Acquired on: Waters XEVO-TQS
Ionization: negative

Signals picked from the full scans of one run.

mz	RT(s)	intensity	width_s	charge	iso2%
140.969	770	1.5e6	11	-	-
217.155	770	1.5e6	18	-	-
174.645	770	9.2e5	26	-	-
173.172	773	2.1e6	24	-	-
141.289	773	1.9e6	11	-	-
233.160	773	1.5e6	26	-	-
172.404	773	1.5e6	21	-	-
194.619	773	1.5e6	21	-	-
166.514	773	1.2e6	32	-	-
336.804	773	9.1e5	29	-	-
164.914	773	7.8e5	29	-	-
156.719	773	7.8e5	16	-	-
209.088	773	5.5e5	40	-	-
116.961	776	2.6e6	47	-	-
173.236	776	2.0e6	13	-	-
217.091	776	1.6e6	16	-	-
220.868	776	1.1e6	42	-	-
386.800	776	6.7e5	29	-	-
94.744	778	2.9e6	26	-	-
94.552	778	1.8e6	21	-	-
116.576	778	1.7e6	29	-	-
154.734	778	1.4e6	34	-	-
166.962	778	1.3e6	16	-	-
154.670	778	1.1e6	13	-	-
208.704	778	5.6e5	32	-	-
176.886	778	4.5e5	18	-	-
172.916	781	3.8e6	21	-	-
94.936	781	2.2e6	37	-	-
201.086	781	1.4e6	24	-	-
174.901	781	1.1e6	13	-	-
174.069	781	7.6e5	24	-	-
190.842	781	5.0e5	16	-	-
293.081	781	4.0e5	26	-	-
216.578	784	1.3e6	32	-	-
118.881	784	8.6e5	26	-	-
178.742	784	6.0e5	37	-	-
118.817	784	5.1e5	26	-	-
257.103	784	4.7e5	16	-	-
116.897	786	2.4e6	61	-	-
95.256	786	1.6e6	26	-	-
216.963	786	1.4e6	13	-	-
233.096	786	9.5e5	21	-	-
336.932	786	9.3e5	21	-	-
191.098	786	6.6e5	40	-	-
106.845	786	3.4e5	18	-	-
184.888	786	3.1e5	18	-	-
217.283	789	1.5e6	16	-	-
221.060	789	1.3e6	45	-	-
167.346	789	1.1e6	16	-	-
174.581	789	8.8e5	21	-	-
61.899	789	4.5e5	29	-	-
224.773	789	4.3e5	29	-	-
200.701	792	8.9e5	21	-	-
258.767	792	8.1e5	16	-	-
106.205	792	6.0e5	21	-	-
116.640	794	1.9e6	24	-	-
194.684	794	1.8e6	13	-	-
195.132	794	1.5e6	18	-	-
117.345	794	1.2e6	26	-	-
195.260	794	7.8e5	47	-	-
232.711	794	6.9e5	21	-	-
387.312	794	3.5e5	18	-	-
196.988	797	8.6e5	24	-	-
167.090	799	2.3e6	16	-	-
117.281	799	1.7e6	16	-	-
119.329	799	7.2e5	18	-	-
292.889	799	6.3e5	37	-	-
157.103	799	6.0e5	24	-	-
220.548	799	5.8e5	18	-	-
221.316	799	4.8e5	29	-	-
266.705	799	4.0e5	16	-	-
232.647	802	1.9e6	11	-	-
167.026	802	1.6e6	26	-	-
194.940	802	1.2e6	29	-	-
233.224	802	1.1e6	45	-	-
195.196	802	9.3e5	16	-	-
61.963	802	9.2e5	18	-	-
163.825	802	7.1e5	18	-	-
167.795	802	7.0e5	13	-	-
194.555	802	4.6e5	32	-	-
172.724	805	2.6e6	11	-	-
172.660	805	2.2e6	18	-	-
167.282	805	1.1e6	26	-	-
114.912	805	9.0e5	21	-	-
208.768	805	8.0e5	11	-	-
191.162	805	8.0e5	29	-	-
174.645	805	7.5e5	16	-	-
168.691	805	6.0e5	32	-	-
178.870	805	5.3e5	26	-	-
236.937	805	4.9e5	24	-	-
386.864	805	4.2e5	18	-	-
68.238	805	4.1e5	21	-	-
116.769	807	2.2e6	26	-	-
95.192	807	2.0e6	32	-	-
166.834	807	1.8e6	16	-	-
94.552	807	1.2e6	24	-	-
173.300	807	1.1e6	18	-	-
233.160	807	1.0e6	26	-	-
197.052	807	8.8e5	26	-	-
105.756	807	5.7e5	26	-	-
